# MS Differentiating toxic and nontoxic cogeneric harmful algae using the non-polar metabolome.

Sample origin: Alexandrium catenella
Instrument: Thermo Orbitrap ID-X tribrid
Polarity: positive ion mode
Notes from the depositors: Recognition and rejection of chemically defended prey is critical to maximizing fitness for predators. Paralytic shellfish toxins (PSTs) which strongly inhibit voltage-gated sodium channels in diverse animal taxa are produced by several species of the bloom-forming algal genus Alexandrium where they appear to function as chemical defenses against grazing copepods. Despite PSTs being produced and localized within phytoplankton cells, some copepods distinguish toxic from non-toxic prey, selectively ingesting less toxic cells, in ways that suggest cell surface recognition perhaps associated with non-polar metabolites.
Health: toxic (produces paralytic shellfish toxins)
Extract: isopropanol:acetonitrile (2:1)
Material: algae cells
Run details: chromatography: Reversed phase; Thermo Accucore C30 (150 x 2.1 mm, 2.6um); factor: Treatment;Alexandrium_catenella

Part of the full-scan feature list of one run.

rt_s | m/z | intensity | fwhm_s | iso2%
156 | 828.547 | 5.9e5 | 3 | 34
156 | 656.531 | 4.7e5 | 3 | -
156 | 835.518 | 4.6e5 | 3 | -
157 | 762.552 | 1.1e6 | 3 | -
157 | 856.578 | 1.0e6 | 3 | 19
157 | 802.547 | 1.0e6 | 5 | -
157 | 406.389 | 8.3e5 | 3 | -
157 | 756.562 | 6.0e5 | 3 | -
157 | 850.529 | 4.4e5 | 2 | -
158 | 455.334 | 1.5e6 | 3 | -
158 | 806.557 | 1.4e6 | 3 | -
158 | 843.558 | 9.4e5 | 4 | -
158 | 385.390 | 8.5e5 | 4 | -
158 | 681.495 | 5.9e5 | 3 | -
158 | 612.505 | 5.7e5 | 3 | -
158 | 437.345 | 5.5e5 | 4 | -
158 | 383.313 | 5.5e5 | 3 | -
158 | 910.571 | 4.3e5 | 4 | -
158 | 450.379 | 4.2e5 | 3 | -
158 | 363.335 | 2.2e6 | 3 | -
158 | 478.410 | 9.6e5 | 3 | -
158 | 386.411 | 6.1e5 | 3 | -
158 | 659.482 | 4.9e5 | 4 | -
159 | 826.604 | 3.6e6 | 4 | 19
159 | 806.534 | 1.9e6 | 3 | 29
159 | 703.680 | 1.5e6 | 3 | -
159 | 704.510 | 1.2e6 | 4 | -
159 | 753.612 | 9.1e5 | 3 | -
159 | 936.569 | 8.9e5 | 3 | -
159 | 342.350 | 5.3e5 | 3 | -
159 | 317.305 | 5.0e5 | 2 | -
159 | 284.295 | 4.4e5 | 3 | -
159 | 854.636 | 2.2e6 | 4 | 13
159 | 822.529 | 2.0e6 | 8 | -
159 | 977.602 | 1.1e6 | 2 | -
159 | 878.672 | 1.1e6 | 3 | -
159 | 702.214 | 1.0e6 | 3 | -
159 | 900.599 | 9.9e5 | 5 | -
159 | 1884.057 | 8.3e5 | 4 | 65
159 | 568.478 | 6.8e5 | 3 | -
159 | 744.599 | 6.6e5 | 3 | -
159 | 744.562 | 5.1e5 | 5 | -
159 | 969.497 | 4.6e5 | 2 | -
159 | 343.263 | 4.1e5 | 2 | -
159 | 637.468 | 4.0e5 | 7 | -
160 | 818.578 | 3.7e6 | 3 | 13
160 | 868.570 | 1.2e6 | 4 | -
160 | 922.560 | 8.9e5 | 4 | -
160 | 607.436 | 7.9e5 | 3 | -
160 | 1018.646 | 7.7e5 | 4 | -
160 | 970.698 | 7.4e5 | 4 | -
160 | 807.572 | 4.0e5 | 3 | -
160 | 726.552 | 3.6e6 | 4 | 13
160 | 728.510 | 1.7e6 | 3 | -
160 | 1709.012 | 1.4e6 | 3 | 57
160 | 890.605 | 1.3e6 | 14 | -
160 | 816.562 | 7.9e5 | 6 | -
160 | 860.625 | 7.3e5 | 3 | -
160 | 824.526 | 5.7e5 | 8 | -
160 | 1032.662 | 5.3e5 | 5 | -
160 | 1804.075 | 4.9e5 | 2 | -
160 | 718.547 | 4.7e5 | 3 | -
160 | 333.242 | 4.1e5 | 3 | -
160 | 876.619 | 3.9e5 | 10 | -
161 | 976.599 | 2.9e6 | 4 | -
161 | 798.588 | 7.1e5 | 5 | -
161 | 524.452 | 6.3e5 | 3 | -
161 | 875.584 | 6.1e5 | 4 | -
161 | 173.448 | 6.0e5 | 4 | -
161 | 862.640 | 5.0e5 | 4 | -
161 | 1727.041 | 3.9e5 | 2 | -
161 | 974.565 | 6.9e5 | 4 | -
161 | 593.442 | 6.9e5 | 5 | -
161 | 1803.574 | 6.6e5 | 3 | -
161 | 615.455 | 6.5e5 | 3 | -
161 | 901.602 | 5.4e5 | 6 | -
161 | 708.484 | 5.3e5 | 6 | -
161 | 532.421 | 4.6e5 | 3 | -
161 | 880.540 | 4.1e5 | 3 | -
161 | 1021.511 | 4.0e5 | 3 | -
162 | 368.425 | 2.9e6 | 4 | -
162 | 628.478 | 2.3e6 | 5 | 12
162 | 902.509 | 8.2e5 | 3 | -
162 | 1168.850 | 5.6e5 | 3 | -
162 | 808.573 | 5.1e5 | 3 | -
162 | 583.415 | 3.4e6 | 3 | 8
162 | 748.536 | 2.7e6 | 3 | -
162 | 730.583 | 2.3e6 | 4 | 11
162 | 656.510 | 1.8e6 | 3 | -
162 | 698.557 | 9.3e5 | 3 | -
162 | 712.572 | 6.9e5 | 3 | -
162 | 783.433 | 5.7e5 | 4 | -
162 | 896.646 | 5.4e5 | 6 | -
162 | 770.557 | 5.2e5 | 5 | -
162 | 515.394 | 5.0e5 | 3 | -
162 | 968.682 | 4.0e5 | 7 | -
163 | 416.373 | 4.2e6 | 3 | -
163 | 792.541 | 3.5e6 | 3 | 14
163 | 436.342 | 3.2e6 | 3 | -
163 | 800.567 | 2.8e6 | 3 | -
163 | 393.298 | 2.3e6 | 4 | -
163 | 478.389 | 1.4e6 | 4 | -
163 | 492.405 | 8.7e5 | 4 | -
163 | 783.575 | 7.7e5 | 2 | -
163 | 472.436 | 6.0e5 | 3 | -
163 | 480.426 | 5.7e5 | 3 | -
163 | 1124.824 | 5.2e5 | 3 | -
163 | 659.449 | 4.6e5 | 4 | -
163 | 724.557 | 4.3e5 | 3 | -
163 | 864.598 | 4.2e5 | 2 | -
163 | 571.429 | 3.9e5 | 3 | -
164 | 413.266 | 2.5e6 | 3 | -
164 | 633.434 | 1.2e6 | 4 | -
164 | 458.420 | 7.5e5 | 6 | -
164 | 978.666 | 6.9e5 | 3 | -
164 | 434.384 | 6.8e5 | 3 | -
164 | 279.159 | 4.4e5 | 10 | -
164 | 1080.798 | 4.0e5 | 4 | -
164 | 1314.862 | 4.0e5 | 2 | -
164 | 810.573 | 3.9e5 | 8 | -
164 | 792.518 | 4.2e6 | 3 | 27
164 | 708.416 | 3.1e6 | 3 | 13
164 | 864.656 | 2.8e6 | 4 | 19
164 | 666.368 | 2.5e6 | 3 | -
164 | 746.596 | 2.3e6 | 3 | -
164 | 722.431 | 2.2e6 | 3 | 10
164 | 769.574 | 2.1e6 | 2 | -
164 | 764.606 | 1.4e6 | 3 | -
164 | 759.651 | 1.2e6 | 2 | -
164 | 730.526 | 9.1e5 | 3 | -
164 | 770.668 | 7.6e5 | 3 | -
164 | 259.190 | 5.4e5 | 10 | -
164 | 341.305 | 4.4e5 | 3 | -
164 | 549.416 | 4.4e5 | 3 | -
164 | 647.450 | 4.2e5 | 2 | -
165 | 643.293 | 2.3e6 | 2 | -
165 | 621.311 | 2.3e6 | 3 | -
165 | 714.552 | 2.0e6 | 3 | -
165 | 739.606 | 1.6e6 | 2 | -
165 | 741.640 | 1.4e6 | 2 | -
165 | 578.445 | 1.4e6 | 4 | -
165 | 396.347 | 1.3e6 | 3 | -
165 | 702.552 | 1.3e6 | 3 | -
165 | 402.339 | 1.1e6 | 2 | -
165 | 388.342 | 1.0e6 | 9 | -
165 | 359.316 | 8.3e5 | 3 | -
165 | 788.678 | 7.3e5 | 2 | -
165 | 376.342 | 7.2e5 | 2 | -
165 | 764.568 | 6.5e5 | 7 | -
165 | 758.578 | 4.1e5 | 3 | -
165 | 772.500 | 8.4e5 | 6 | -
165 | 850.604 | 7.1e5 | 4 | -
165 | 952.651 | 5.2e5 | 17 | -
165 | 1036.772 | 4.0e5 | 3 | -
166 | 732.541 | 3.3e6 | 4 | 16
166 | 1150.794 | 1.3e6 | 2 | -
166 | 850.560 | 2.2e6 | 4 | 39
166 | 954.667 | 9.3e5 | 18 | -
166 | 904.524 | 6.5e5 | 4 | -
166 | 778.290 | 3.9e5 | 4 | -
167 | 331.227 | 3.9e6 | 4 | -
167 | 1741.050 | 3.1e6 | 3 | 66
167 | 868.594 | 1.8e6 | 3 | -
167 | 811.511 | 1.8e6 | 4 | -
167 | 854.577 | 1.8e6 | 4 | -
167 | 804.562 | 2.3e6 | 4 | 28
167 | 767.474 | 2.2e6 | 3 | -
167 | 1520.944 | 1.4e6 | 3 | 39
167 | 515.394 | 8.3e5 | 2 | -
167 | 749.455 | 6.1e5 | 2 | -
167 | 790.582 | 6.0e5 | 4 | -
167 | 642.494 | 5.7e5 | 4 | -
167 | 749.463 | 3.9e5 | 4 | -
168 | 810.496 | 1.3e6 | 5 | -
168 | 819.608 | 1.1e6 | 7 | -
168 | 173.449 | 1.0e6 | 5 | -
168 | 880.688 | 1.0e6 | 4 | -
168 | 842.599 | 9.2e5 | 3 | 85
168 | 805.429 | 7.0e5 | 4 | -
168 | 854.508 | 4.5e5 | 3 | -
169 | 728.567 | 3.5e6 | 4 | 12
169 | 956.682 | 3.2e6 | 3 | 17
169 | 794.556 | 1.3e6 | 5 | -
169 | 756.541 | 1.3e6 | 3 | -
169 | 886.583 | 1.1e6 | 6 | -
169 | 855.581 | 1.1e6 | 4 | -
169 | 979.539 | 1.1e6 | 5 | -
169 | 855.511 | 4.8e5 | 2 | -
169 | 937.660 | 4.2e5 | 2 | -
169 | 786.551 | 3.2e6 | 4 | -
169 | 598.468 | 1.4e6 | 3 | -
169 | 894.667 | 1.3e6 | 4 | -
169 | 847.554 | 5.4e5 | 3 | -
169 | 807.561 | 4.3e5 | 3 | -
170 | 436.342 | 1.8e6 | 3 | -
170 | 864.575 | 1.3e6 | 6 | -
170 | 934.641 | 1.1e6 | 4 | -
170 | 802.583 | 9.0e5 | 7 | -
170 | 950.584 | 7.4e5 | 6 | -
170 | 417.377 | 6.4e5 | 4 | -
